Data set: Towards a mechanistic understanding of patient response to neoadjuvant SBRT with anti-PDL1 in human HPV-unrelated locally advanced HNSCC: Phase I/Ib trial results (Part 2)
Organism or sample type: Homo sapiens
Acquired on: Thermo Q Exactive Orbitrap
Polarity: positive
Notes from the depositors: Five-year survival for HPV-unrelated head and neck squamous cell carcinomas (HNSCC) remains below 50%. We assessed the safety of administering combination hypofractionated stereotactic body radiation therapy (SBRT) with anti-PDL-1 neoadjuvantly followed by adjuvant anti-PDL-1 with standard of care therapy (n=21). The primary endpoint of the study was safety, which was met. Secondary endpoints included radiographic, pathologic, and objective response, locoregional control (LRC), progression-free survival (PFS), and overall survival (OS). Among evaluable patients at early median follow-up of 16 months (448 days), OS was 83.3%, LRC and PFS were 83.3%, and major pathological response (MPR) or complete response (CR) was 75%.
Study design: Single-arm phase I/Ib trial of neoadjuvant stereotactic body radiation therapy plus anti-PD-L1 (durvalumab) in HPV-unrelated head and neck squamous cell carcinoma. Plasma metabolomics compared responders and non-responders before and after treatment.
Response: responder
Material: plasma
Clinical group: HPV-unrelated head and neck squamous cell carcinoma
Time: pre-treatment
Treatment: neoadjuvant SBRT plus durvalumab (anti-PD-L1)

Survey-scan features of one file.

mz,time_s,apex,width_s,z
138.495,240,9.0e4,5,-
104.030,240,5.0e4,4,-
135.992,241,3.1e5,18,-
138.480,241,2.5e5,12,-
107.517,241,1.6e5,11,-
275.938,241,8.7e4,4,-
94.547,241,7.2e4,14,-
136.022,241,5.7e4,14,-
299.912,241,2.9e5,10,-
197.001,241,1.9e5,9,-
113.518,241,1.7e5,6,-
181.996,241,8.1e4,10,-
252.936,241,7.2e4,7,-
188.512,242,1.6e5,5,-
179.506,242,1.2e5,6,-
109.989,242,1.2e5,15,-
91.008,242,1.1e5,6,-
247.467,242,5.5e4,2,-
114.967,242,2.6e5,6,-
98.016,242,1.2e5,4,-
89.002,242,1.1e5,4,-
122.964,242,7.2e4,3,-
211.003,242,7.2e4,12,-
333.913,242,5.0e4,5,-
138.991,243,2.2e5,4,-
169.997,243,2.0e5,15,-
170.985,243,1.2e5,6,-
184.933,243,7.6e4,8,-
284.833,243,6.9e4,7,-
115.527,243,6.5e4,4,-
184.013,243,6.1e4,7,-
354.011,243,1.6e5,33,-
295.896,243,1.3e5,14,-
133.033,243,1.0e5,4,-
149.966,243,8.8e4,15,-
138.980,243,7.6e4,6,-
85.067,243,6.8e4,5,-
152.478,243,6.4e4,2,-
88.503,243,6.2e4,4,-
208.029,243,4.6e4,2,-
184.961,243,1.1e5,17,-
220.040,243,5.5e4,5,-
197.992,244,3.1e5,13,-
182.962,244,1.5e5,22,-
235.973,244,1.2e5,9,-
326.937,244,1.1e5,18,-
191.982,244,7.4e4,5,-
172.990,244,7.3e4,5,-
233.138,244,5.8e4,2,-
484.980,244,5.2e4,3,-
327.857,244,5.0e4,3,-
126.955,244,2.6e5,17,-
155.974,244,2.0e5,14,-
276.896,244,1.4e5,12,-
166.476,244,1.0e5,8,-
129.951,244,9.9e4,16,-
230.982,244,6.5e4,1,-
105.954,244,5.4e4,3,-
138.991,244,2.0e5,1,-
217.954,244,1.5e5,14,-
267.901,244,1.3e5,10,-
251.928,244,5.8e4,11,-
124.977,244,5.6e4,5,-
378.041,244,4.4e4,6,-
222.080,244,3.9e4,4,-
277.965,244,6.3e4,4,-
84.057,245,3.1e5,4,-
96.961,245,2.8e5,9,-
183.985,245,1.6e5,4,-
404.816,245,5.2e4,2,-
177.087,245,5.0e4,11,-
129.524,245,4.8e4,2,-
191.992,245,1.0e5,14,-
228.986,245,9.1e4,9,-
285.867,245,5.0e4,6,-
125.956,245,5.5e4,6,-
240.039,245,5.2e4,2,-
266.122,245,3.7e4,2,-
188.997,246,1.4e5,16,-
292.867,246,4.8e4,4,-
219.951,246,4.8e4,4,-
184.026,246,3.8e4,14,-
94.065,246,3.5e4,5,-
138.991,246,1.6e5,2,-
185.115,246,2.2e5,13,-
98.984,246,2.1e5,30,-
200.991,246,1.8e5,14,-
205.045,246,1.6e5,11,-
217.998,246,1.1e5,16,-
214.003,246,1.1e5,15,-
121.971,246,1.0e5,14,-
204.967,246,9.0e4,23,-
306.892,246,7.6e4,12,-
323.883,246,7.0e4,7,-
101.011,246,6.8e4,3,-
238.462,246,6.2e4,2,-
176.927,246,5.6e4,14,-
280.932,246,5.5e4,6,-
536.165,246,4.5e4,15,-
342.015,246,4.4e4,31,-
105.963,246,4.1e4,10,-
224.076,247,3.0e5,13,-
156.966,247,2.0e5,16,-
192.990,247,1.0e5,15,-
236.938,247,1.0e5,16,-
175.511,247,9.8e4,9,-
180.964,247,7.3e4,12,-
307.889,247,6.5e4,8,-
164.006,247,6.4e4,14,-
181.033,247,5.8e4,13,-
219.018,247,4.3e4,3,-
209.003,247,4.0e4,2,-
356.009,247,6.6e4,29,-
208.028,247,5.9e4,6,-
193.930,247,3.4e4,2,-
118.527,248,4.8e4,8,-
192.061,248,4.8e4,4,-
184.485,248,4.4e4,8,-
293.854,248,4.4e4,9,-
72.937,249,1.2e5,10,-
104.507,249,4.5e4,3,-
186.930,249,4.4e4,3,-
333.914,249,4.2e4,4,-
128.971,249,3.7e4,27,-
241.998,249,4.9e4,7,-
172.996,250,7.7e4,9,-
120.025,250,7.2e4,6,-
354.284,250,6.3e4,4,-
190.050,250,5.7e4,20,-
223.974,250,5.5e4,6,-
112.987,250,5.2e4,6,-
334.911,250,4.9e4,8,-
199.180,250,4.9e4,3,-
212.021,250,4.3e4,2,-
238.927,250,4.2e4,13,-
172.993,250,4.1e4,4,-
101.011,250,3.9e4,2,-
189.959,250,3.2e5,15,-
161.003,250,1.7e5,15,-
162.002,250,1.6e5,15,-
204.024,250,1.6e5,12,-
189.997,250,1.4e5,17,-
191.956,250,1.1e5,7,-
141.989,250,9.7e4,9,-
322.883,250,6.1e4,4,-
191.996,250,5.9e4,14,-
383.982,250,5.8e4,10,-
119.957,250,4.7e4,6,-
202.029,250,4.0e4,5,-
183.029,250,3.8e4,6,-
135.084,250,3.5e4,4,-
203.994,250,3.4e4,3,-
163.998,250,1.1e5,16,-
305.017,250,4.2e4,5,-
348.013,250,3.5e4,3,-
355.011,251,8.3e4,18,-
100.957,251,5.4e4,3,-
91.028,251,4.6e4,6,-
187.984,251,4.4e4,8,-
173.078,251,4.2e4,7,-
142.123,251,4.1e4,12,-
325.860,251,3.7e4,1,-
144.043,251,7.3e4,13,-
159.962,251,6.9e4,15,-
357.008,251,4.8e4,11,-
169.122,252,3.5e4,4,-
94.065,252,3.8e4,8,-
119.957,253,4.7e4,18,-
118.028,253,4.4e4,8,-
333.914,253,3.4e4,2,-
183.101,253,3.3e4,1,-
118.065,253,3.5e4,6,-
285.867,253,3.2e4,9,-
206.988,253,2.7e4,4,-
189.980,253,3.6e4,3,-
203.994,253,3.4e4,2,-
224.128,254,4.3e4,5,-
107.517,254,4.3e4,3,-
124.977,254,3.2e4,2,-
157.948,254,2.9e4,3,-
229.011,254,3.0e4,3,-
193.930,254,2.8e4,14,-
301.140,254,4.7e4,17,-
221.994,254,3.0e4,18,-
193.504,255,2.6e4,2,-
116.082,255,2.6e4,3,-
181.996,256,3.6e4,6,-
313.928,256,2.9e4,2,-
237.954,256,4.8e4,29,-
112.520,257,1.7e5,4,-
90.008,257,8.0e4,2,-
142.097,257,3.0e4,4,-
168.016,257,2.5e4,3,-
135.084,257,2.3e4,5,-
191.001,257,3.6e4,10,-
118.527,257,3.0e4,3,-
172.996,258,4.5e4,8,-
90.008,258,7.0e4,5,-
241.998,258,2.3e4,4,-
185.153,258,2.0e4,3,-
101.011,258,3.8e4,9,-
94.547,258,2.6e4,3,-
124.978,259,3.0e4,17,-
235.169,259,2.6e4,33,-
209.003,259,2.9e4,3,-
297.861,259,2.9e4,6,-
122.060,260,2.7e4,4,-
118.065,260,2.8e4,7,-
193.977,260,2.2e4,2,-
101.011,261,3.3e4,2,-
183.985,261,4.7e4,3,-
203.994,261,2.9e4,3,-
171.138,261,2.6e4,5,-
141.989,262,5.8e4,3,-
212.003,262,3.5e4,40,-
334.911,262,3.0e4,16,-
91.028,262,2.7e4,7,-
132.066,262,2.5e4,1,-
185.007,262,2.5e4,3,-
112.520,262,1.4e5,10,-
199.001,262,3.1e4,11,-
389.988,262,3.0e4,12,-
127.087,262,2.8e4,8,-
187.960,262,2.6e4,14,-
83.536,262,2.4e4,8,-
124.039,262,2.3e4,6,-
107.517,262,3.0e4,4,-
138.055,262,2.5e4,5,-
101.011,263,4.1e4,2,-
152.036,264,2.5e4,2,-
116.082,264,3.5e4,11,-
142.097,264,2.8e4,6,-
159.006,264,2.8e4,38,-
225.987,264,2.5e4,3,-
126.055,264,2.2e4,4,-
183.985,264,3.4e4,2,-
378.041,264,2.7e4,4,-
69.994,265,2.1e4,4,-
227.200,266,2.0e4,4,-
123.117,266,2.4e4,2,-
252.174,266,2.1e4,3,-
101.011,266,2.8e4,3,-
148.933,266,2.8e4,16,-
194.117,266,2.3e4,7,-
203.994,267,3.3e4,7,-
207.985,267,2.6e4,6,-
83.038,267,2.4e4,13,-
183.029,267,1.9e4,4,-
70.013,267,2.7e4,11,-
110.522,268,2.8e5,3,-
126.055,268,2.2e4,4,-
237.020,268,2.7e4,3,-
305.017,268,2.3e4,6,-
135.081,269,2.8e4,40,-
157.086,269,2.7e4,6,-
199.001,269,2.5e4,25,-
136.022,269,2.3e4,11,-
225.986,269,2.1e4,3,-
111.044,269,2.1e4,6,-
181.122,269,2.0e4,8,-
72.044,269,3.2e4,4,-
167.963,269,2.7e4,34,-
133.097,269,2.6e4,9,-
101.011,270,3.1e4,3,-
389.988,270,3.2e4,10,-
99.092,270,2.2e4,8,-
142.097,270,2.1e4,4,-
110.522,271,2.0e5,4,-
166.980,271,2.6e4,3,-
191.001,271,2.4e4,4,-
138.980,271,2.3e4,15,-
211.131,271,2.2e4,13,-
185.153,271,2.0e4,4,-
132.035,271,2.6e4,3,-
125.060,271,2.2e4,5,-
129.102,271,2.2e4,5,-
139.098,271,2.1e4,3,-
101.011,272,2.7e4,3,-
155.987,272,2.7e4,3,-
83.536,273,2.4e4,26,-
165.091,273,2.4e4,10,-
164.002,273,2.0e4,4,-
96.515,273,2.6e4,17,-
179.991,273,2.4e4,10,-
145.134,273,2.3e4,6,-
184.026,274,2.4e4,3,-
127.087,274,2.6e4,13,-
290.887,274,2.2e4,8,-
193.930,274,2.0e4,3,-
203.994,275,2.5e4,5,-
172.018,275,2.3e4,17,-
97.065,275,2.1e4,7,-
166.980,275,2.4e4,11,-
110.522,275,1.4e5,6,-
102.509,275,1.7e4,3,-
107.950,276,2.6e4,2,-
158.081,276,2.5e4,10,-
142.097,276,2.2e4,2,-
287.980,276,1.9e4,8,-
84.960,276,1.9e4,9,-
195.138,276,2.3e4,6,-
181.122,276,2.3e4,21,-
129.979,276,2.8e4,41,-
129.055,277,3.3e4,33,-
101.011,277,3.2e4,3,-
198.978,277,2.2e4,9,-
241.216,277,1.9e4,9,-
134.045,277,1.7e4,9,-
109.022,277,8.8e4,2,-
128.971,277,2.1e4,3,-
125.060,278,2.3e4,22,-
389.988,278,2.1e4,2,-
184.026,278,2.1e4,4,-
221.994,278,1.8e4,5,-
213.185,278,1.8e4,3,-
159.945,278,1.8e4,5,-
110.519,279,2.0e4,9,-
70.013,280,2.0e4,4,-
185.154,281,2.5e4,21,-
334.911,281,2.1e4,2,-
163.940,281,1.8e4,5,-
150.014,281,1.6e4,2,-
110.522,281,1.2e5,2,-
109.022,281,9.7e4,3,-
137.096,281,2.3e4,29,-
139.039,281,2.3e4,15,-
201.991,281,2.2e4,2,-
177.087,281,2.0e4,5,-
209.153,281,1.7e4,6,-
117.935,281,1.6e4,5,-
101.011,281,2.6e4,6,-
113.107,281,2.3e4,20,-
281.922,281,2.3e4,12,-
116.082,281,2.1e4,19,-
250.147,282,2.4e4,4,-
183.985,282,2.4e4,5,-
91.028,282,2.2e4,6,-
166.004,282,2.0e4,4,-
165.091,282,1.8e4,2,-
205.045,282,1.7e4,5,-
142.097,283,2.0e4,15,-
112.520,283,5.7e4,3,-
107.019,283,2.2e4,2,-
227.200,283,2.1e4,2,-
127.123,284,1.8e4,2,-
83.038,284,1.8e4,4,-
334.911,284,1.8e4,3,-
172.018,285,2.0e4,9,-
115.050,285,1.6e4,4,-
99.014,285,1.1e5,5,-
99.092,285,2.9e4,9,-
252.174,285,2.1e4,4,-
297.897,285,1.9e4,10,-
290.886,285,1.8e4,2,-
163.940,285,1.6e4,3,-
110.522,285,1.2e5,10,-
137.133,285,2.2e4,12,-
128.971,286,2.1e4,12,-
107.085,286,1.9e4,2,-
271.226,286,1.8e4,4,-
114.073,287,2.2e4,6,-
136.022,287,2.0e4,11,-
107.019,287,2.1e4,2,-
149.988,287,2.1e4,7,-
269.283,287,1.9e4,4,-
159.945,287,1.8e4,5,-
100.024,287,1.7e4,6,-
139.039,288,2.2e4,3,-
107.950,288,1.9e4,12,-
211.131,288,1.8e4,9,-
129.055,288,2.8e4,7,-
153.936,288,2.3e4,3,-
94.545,288,2.2e4,5,-
306.891,288,2.1e4,9,-
166.004,288,1.8e4,5,-
138.980,288,1.8e4,3,-
148.933,289,2.3e4,6,-
207.985,289,2.1e4,7,-
152.036,289,1.9e4,14,-
99.014,289,8.8e4,3,-
91.028,289,1.8e4,9,-
101.011,289,3.2e4,12,-
105.520,290,2.3e4,2,-
112.076,290,2.1e4,16,-
191.992,290,2.0e4,2,-
173.117,290,1.8e4,2,-
270.899,290,1.7e4,3,-
281.922,291,2.1e4,9,-
173.081,291,2.1e4,3,-
148.933,292,2.1e4,4,-
157.097,292,1.8e4,4,-
165.091,292,1.8e4,8,-
342.015,292,1.9e4,5,-
99.014,292,9.2e4,3,-
214.988,292,2.1e4,15,-
213.185,292,1.7e4,5,-
112.520,293,5.8e4,9,-
306.891,293,2.1e4,3,-
89.107,293,2.0e4,5,-
269.283,293,1.7e4,4,-
